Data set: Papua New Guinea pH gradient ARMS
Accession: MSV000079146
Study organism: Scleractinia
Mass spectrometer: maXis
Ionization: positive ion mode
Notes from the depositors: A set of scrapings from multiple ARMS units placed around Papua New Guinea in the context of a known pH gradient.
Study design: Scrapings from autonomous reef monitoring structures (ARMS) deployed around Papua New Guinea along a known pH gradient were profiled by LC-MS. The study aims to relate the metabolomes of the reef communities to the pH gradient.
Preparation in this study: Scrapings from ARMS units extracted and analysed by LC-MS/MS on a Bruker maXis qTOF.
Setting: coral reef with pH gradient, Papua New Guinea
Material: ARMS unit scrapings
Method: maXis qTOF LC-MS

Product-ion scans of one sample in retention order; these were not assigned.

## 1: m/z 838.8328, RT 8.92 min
* 430.914(100)
* 226.951(66)
* 472.894(28)
* 294.936(25)
* 498.915(22)
* 226.994(21)
* 362.929(17)
* 761.857(17)
* 447.885(17)
* 634.859(15)

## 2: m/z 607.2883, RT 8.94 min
* 607.295(100)
* 200.952(52)
* 547.272(15)
* 336.932(12)
* 226.950(9)
* 579.293(9)
* 195.154(7)
* 250.940(7)
* 221.968(7)
* 367.311(7)

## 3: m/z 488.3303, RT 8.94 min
* 488.336(100)
* 200.950(16)
* 220.939(13)
* 237.990(12)
* 158.964(11)
* 188.104(11)
* 216.928(9)
* 274.086(9)
* 353.270(9)
* 226.945(9)

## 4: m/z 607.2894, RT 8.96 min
* 607.297(100)
* 200.948(74)
* 336.925(25)
* 181.088(17)
* 197.994(16)
* 413.221(13)
* 276.229(12)
* 265.961(12)
* 378.920(12)
* 446.939(12)

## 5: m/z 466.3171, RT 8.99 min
* 466.320(100)
* 329.241(49)
* 158.959(11)
* 463.305(10)
* 330.248(10)
* 387.335(9)
* 265.959(8)
* 107.970(7)
* 226.955(7)
* 200.943(6)

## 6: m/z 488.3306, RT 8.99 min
* 488.330(100)
* 200.952(34)
* 336.936(19)
* 193.124(13)
* 262.134(11)
* 315.171(11)
* 116.055(10)
* 226.952(10)
* 486.488(9)
* 129.987(8)

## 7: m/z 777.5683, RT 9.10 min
* 777.564(100)
* 226.952(36)
* 693.214(28)
* 516.538(24)
* 420.876(24)
* 430.934(24)
* 158.965(23)
* 216.926(23)
* 453.191(23)
* 404.921(22)

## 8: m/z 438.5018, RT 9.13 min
* 438.505(100)
* 99.059(17)
* 158.964(16)
* 207.048(15)
* 242.291(14)
* 225.961(13)
* 200.954(12)
* 173.081(11)
* 221.119(11)
* 189.044(10)

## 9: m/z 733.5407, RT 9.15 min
* 733.544(100)
* 393.296(43)
* 693.214(25)
* 226.951(19)
* 317.202(15)
* 393.221(14)
* 165.051(13)
* 449.070(13)
* 652.885(13)
* 501.314(12)

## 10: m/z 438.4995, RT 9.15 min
* 438.504(100)
* 275.043(9)
* 226.946(6)
* 271.313(6)
* 369.263(6)
* 395.208(6)
* 242.287(6)
* 377.261(5)
* 214.240(5)
* 331.169(5)

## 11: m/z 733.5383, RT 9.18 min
* 393.298(100)
* 394.304(33)
* 733.548(25)
* 226.947(11)
* 693.201(8)
* 268.943(7)
* 650.388(7)
* 393.367(6)
* 351.050(6)
* 566.896(6)

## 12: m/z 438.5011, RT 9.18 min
* 438.506(100)
* 329.239(12)
* 357.162(11)
* 214.244(9)
* 267.186(9)
* 270.319(9)
* 149.132(9)
* 186.224(9)
* 340.188(9)
* 214.177(8)

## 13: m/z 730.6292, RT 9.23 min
* 393.298(100)
* 394.304(39)
* 413.273(12)
* 395.297(11)
* 226.964(11)
* 560.877(11)
* 341.196(10)
* 352.908(10)
* 640.737(10)
* 158.966(9)

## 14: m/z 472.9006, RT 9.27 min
* 200.952(100)
* 226.957(19)
* 336.926(16)
* 268.928(11)
* 471.366(10)
* 362.914(10)
* 201.967(9)
* 470.848(9)
* 429.259(8)
* 432.196(8)

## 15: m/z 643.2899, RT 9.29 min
* 643.289(100)
* 249.156(15)
* 158.956(14)
* 231.036(14)
* 327.896(14)
* 373.209(14)
* 200.945(13)
* 242.944(12)
* 279.118(12)
* 577.175(12)

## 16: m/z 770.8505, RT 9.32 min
* 226.952(100)
* 362.925(62)
* 430.919(44)
* 294.939(39)
* 413.268(21)
* 158.961(18)
* 227.952(15)
* 327.895(14)
* 446.885(13)
* 590.789(12)

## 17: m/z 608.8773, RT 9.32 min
* 200.949(100)
* 336.924(93)
* 472.906(56)
* 404.907(24)
* 339.166(18)
* 607.353(18)
* 545.491(16)
* 271.116(15)
* 513.335(15)
* 158.966(15)

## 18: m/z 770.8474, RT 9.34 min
* 362.926(100)
* 226.950(87)
* 430.910(53)
* 294.937(43)
* 431.904(28)
* 768.561(16)
* 283.118(16)
* 311.938(16)
* 201.959(14)
* 228.959(14)

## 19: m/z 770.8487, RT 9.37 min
* 226.950(100)
* 362.925(43)
* 158.961(24)
* 430.917(23)
* 363.927(21)
* 175.945(14)
* 227.963(14)
* 244.920(13)
* 184.072(13)
* 294.941(13)

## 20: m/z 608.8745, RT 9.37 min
* 200.950(100)
* 336.927(69)
* 404.913(29)
* 226.951(24)
* 550.513(15)
* 158.965(14)
* 430.923(14)
* 268.935(13)
* 540.880(13)
* 294.941(12)

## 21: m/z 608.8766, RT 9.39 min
* 200.952(100)
* 310.924(14)
* 336.934(13)
* 265.966(9)
* 197.977(9)
* 174.957(9)
* 201.952(9)
* 242.940(8)
* 311.925(8)
* 306.887(8)

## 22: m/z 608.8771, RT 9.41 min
* 200.954(100)
* 226.952(24)
* 243.939(15)
* 336.924(14)
* 201.960(13)
* 135.003(10)
* 310.940(10)
* 270.982(10)
* 129.987(10)
* 226.877(9)

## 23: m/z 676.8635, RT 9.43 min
* 336.926(100)
* 404.918(83)
* 158.963(29)
* 200.950(27)
* 226.952(26)
* 472.910(25)
* 265.956(25)
* 650.792(18)
* 362.931(17)
* 375.944(17)

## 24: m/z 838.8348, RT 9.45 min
* 430.916(100)
* 362.925(59)
* 226.952(32)
* 294.942(27)
* 498.905(19)
* 431.930(16)
* 158.963(16)
* 566.895(13)
* 402.247(12)
* 363.926(11)

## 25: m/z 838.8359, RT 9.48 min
* 362.926(100)
* 430.914(65)
* 498.902(49)
* 226.950(37)
* 431.916(22)
* 567.282(14)
* 523.818(13)
* 294.941(12)
* 836.563(12)
* 498.048(11)

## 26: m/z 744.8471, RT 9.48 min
* 336.929(100)
* 200.951(62)
* 404.911(51)
* 158.963(26)
* 472.908(25)
* 268.941(24)
* 406.147(19)
* 406.917(18)
* 123.114(17)
* 476.866(16)

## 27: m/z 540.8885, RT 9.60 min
* 200.950(100)
* 158.966(23)
* 226.953(17)
* 310.927(14)
* 269.868(12)
* 393.267(12)
* 336.930(11)
* 217.104(11)
* 174.951(10)
* 202.953(10)

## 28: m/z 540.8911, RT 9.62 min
* 200.950(100)
* 158.967(17)
* 226.948(16)
* 242.943(12)
* 311.099(11)
* 216.919(10)
* 307.145(10)
* 296.331(10)
* 514.896(9)
* 320.902(9)

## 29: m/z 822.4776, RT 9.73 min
* 822.488(100)
* 158.961(22)
* 226.951(16)
* 430.911(10)
* 289.175(9)
* 388.146(9)
* 310.907(8)
* 498.905(8)
* 400.882(8)
* 106.953(7)

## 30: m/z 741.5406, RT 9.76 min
* 741.550(100)
* 472.905(33)
* 226.950(30)
* 158.965(23)
* 294.941(22)
* 362.942(21)
* 336.930(20)
* 540.900(19)
* 333.939(15)
* 430.924(14)

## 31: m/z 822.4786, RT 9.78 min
* 226.952(100)
* 822.482(56)
* 789.847(15)
* 605.910(14)
* 354.899(14)
* 336.931(14)
* 466.229(13)
* 200.950(13)
* 472.911(13)
* 820.572(13)

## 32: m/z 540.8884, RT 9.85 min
* 200.952(100)
* 265.960(14)
* 226.950(12)
* 313.227(10)
* 159.969(10)
* 255.981(9)
* 158.962(9)
* 525.337(8)
* 174.952(8)
* 475.378(8)

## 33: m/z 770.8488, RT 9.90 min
* 226.949(100)
* 362.924(60)
* 430.914(39)
* 158.960(28)
* 498.906(14)
* 294.931(11)
* 566.879(8)
* 557.134(7)
* 399.877(7)
* 388.243(6)

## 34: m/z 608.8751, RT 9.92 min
* 200.952(100)
* 226.950(35)
* 129.992(21)
* 228.952(15)
* 336.926(14)
* 268.939(12)
* 175.956(10)
* 197.975(9)
* 109.100(8)
* 202.956(8)

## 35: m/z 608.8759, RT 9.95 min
* 200.952(100)
* 336.932(44)
* 226.950(38)
* 158.961(29)
* 243.937(23)
* 265.960(22)
* 378.920(18)
* 172.114(14)
* 268.957(14)
* 233.085(14)

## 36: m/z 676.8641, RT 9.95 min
* 200.951(100)
* 336.931(73)
* 226.955(45)
* 265.964(37)
* 499.893(18)
* 227.948(16)
* 158.961(15)
* 404.920(15)
* 405.918(15)
* 239.970(14)

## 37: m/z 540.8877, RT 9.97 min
* 200.952(100)
* 226.951(19)
* 266.967(17)
* 539.289(16)
* 135.002(15)
* 200.990(15)
* 133.976(14)
* 336.920(13)
* 199.040(13)
* 132.987(12)

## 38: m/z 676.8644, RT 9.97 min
* 336.927(100)
* 200.951(87)
* 404.913(64)
* 226.950(31)
* 472.907(28)
* 338.926(26)
* 583.884(23)
* 362.923(20)
* 268.938(20)
* 405.915(20)

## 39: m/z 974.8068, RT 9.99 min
* 566.896(100)
* 430.913(93)
* 498.901(73)
* 226.949(63)
* 362.931(61)
* 499.913(27)
* 634.879(27)
* 158.963(21)
* 363.946(20)
* 609.786(20)

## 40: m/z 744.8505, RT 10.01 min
* 472.903(100)
* 742.544(62)
* 336.927(59)
* 608.881(54)
* 226.951(48)
* 431.933(29)
* 265.963(28)
* 718.873(26)
* 609.832(26)
* 430.908(25)

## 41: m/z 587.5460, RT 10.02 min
* 587.553(100)
* 226.949(34)
* 158.965(30)
* 227.959(16)
* 200.954(14)
* 216.914(10)
* 338.936(10)
* 311.171(10)
* 237.111(9)
* 268.939(9)

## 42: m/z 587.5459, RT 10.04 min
* 587.553(100)
* 226.953(17)
* 404.925(13)
* 294.962(12)
* 379.931(12)
* 585.246(11)
* 269.953(10)
* 135.002(9)
* 451.205(9)
* 468.872(9)

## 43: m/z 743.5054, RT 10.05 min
* 336.930(100)
* 200.953(73)
* 226.953(64)
* 265.964(56)
* 743.516(49)
* 158.962(47)
* 404.925(30)
* 472.902(29)
* 650.867(27)
* 430.923(23)

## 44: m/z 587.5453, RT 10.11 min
* 587.549(100)
* 226.949(21)
* 472.900(16)
* 430.916(13)
* 404.923(12)
* 336.942(11)
* 338.980(11)
* 116.057(10)
* 158.958(9)
* 558.528(9)

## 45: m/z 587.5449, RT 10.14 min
* 587.549(100)
* 226.950(62)
* 200.954(20)
* 242.927(13)
* 158.961(12)
* 207.142(12)
* 313.036(12)
* 362.934(10)
* 123.045(9)
* 316.061(9)

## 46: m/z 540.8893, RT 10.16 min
* 200.949(100)
* 158.964(22)
* 129.991(18)
* 298.907(12)
* 239.962(11)
* 226.952(11)
* 270.975(11)
* 413.264(11)
* 539.372(11)
* 201.959(10)

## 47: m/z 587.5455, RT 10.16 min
* 587.545(100)
* 362.927(27)
* 472.910(22)
* 381.287(20)
* 158.972(20)
* 385.190(18)
* 585.266(18)
* 129.988(17)
* 122.065(17)
* 400.280(16)

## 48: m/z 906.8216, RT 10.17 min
* 226.951(100)
* 430.916(86)
* 362.926(83)
* 566.890(57)
* 498.901(55)
* 702.889(27)
* 363.936(26)
* 294.937(22)
* 641.171(16)
* 567.905(15)

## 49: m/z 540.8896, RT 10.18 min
* 200.952(100)
* 265.963(22)
* 226.952(18)
* 158.962(18)
* 362.933(15)
* 238.903(14)
* 242.934(12)
* 336.923(12)
* 140.959(12)
* 246.899(12)

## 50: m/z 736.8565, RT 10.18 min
* 226.949(100)
* 362.929(59)
* 702.858(47)
* 158.967(34)
* 430.915(25)
* 634.875(24)
* 396.880(20)
* 514.889(20)
* 311.929(19)
* 489.888(18)

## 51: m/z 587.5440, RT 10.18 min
* 587.552(100)
* 226.952(42)
* 230.930(15)
* 158.955(13)
* 362.927(13)
* 341.163(12)
* 422.500(12)
* 134.999(11)
* 302.047(11)
* 325.152(11)

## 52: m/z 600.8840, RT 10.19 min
* 226.950(100)
* 158.962(52)
* 362.930(45)
* 430.917(34)
* 200.954(31)
* 294.938(26)
* 498.912(23)
* 363.007(23)
* 396.880(22)
* 598.915(21)

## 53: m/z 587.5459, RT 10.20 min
* 587.546(100)
* 226.950(35)
* 249.152(26)
* 158.963(21)
* 336.933(20)
* 362.921(15)
* 401.930(15)
* 585.473(14)
* 265.976(13)
* 393.310(13)

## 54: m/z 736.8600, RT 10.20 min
* 226.950(100)
* 158.961(40)
* 430.904(26)
* 498.907(25)
* 634.865(23)
* 174.951(18)
* 668.274(18)
* 227.956(17)
* 362.927(16)
* 702.898(16)

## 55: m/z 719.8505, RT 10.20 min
* 226.950(100)
* 294.938(31)
* 378.903(29)
* 430.915(26)
* 243.937(24)
* 242.924(22)
* 310.931(17)
* 462.858(17)
* 174.935(17)
* 197.982(16)

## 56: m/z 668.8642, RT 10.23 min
* 226.949(100)
* 294.933(44)
* 498.901(39)
* 362.919(31)
* 363.935(30)
* 430.910(27)
* 655.863(22)
* 270.974(20)
* 158.962(19)
* 265.956(18)

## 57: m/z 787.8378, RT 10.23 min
* 226.951(100)
* 158.963(39)
* 362.929(26)
* 310.917(25)
* 265.955(21)
* 379.910(21)
* 514.889(20)
* 243.938(18)
* 242.920(17)
* 267.969(16)

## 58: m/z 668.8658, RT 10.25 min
* 226.951(100)
* 362.931(39)
* 430.918(29)
* 634.874(24)
* 227.952(22)
* 498.905(21)
* 158.960(17)
* 566.891(17)
* 394.915(12)
* 502.880(12)

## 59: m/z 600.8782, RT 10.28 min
* 226.952(100)
* 362.920(85)
* 430.913(44)
* 158.963(34)
* 294.940(34)
* 566.896(25)
* 244.939(23)
* 437.188(23)
* 336.934(20)
* 327.222(18)

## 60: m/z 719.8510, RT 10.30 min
* 226.950(100)
* 294.938(18)
* 430.918(17)
* 243.940(15)
* 431.928(14)
* 362.922(13)
* 446.898(12)
* 106.949(11)
* 270.949(10)
* 379.908(10)
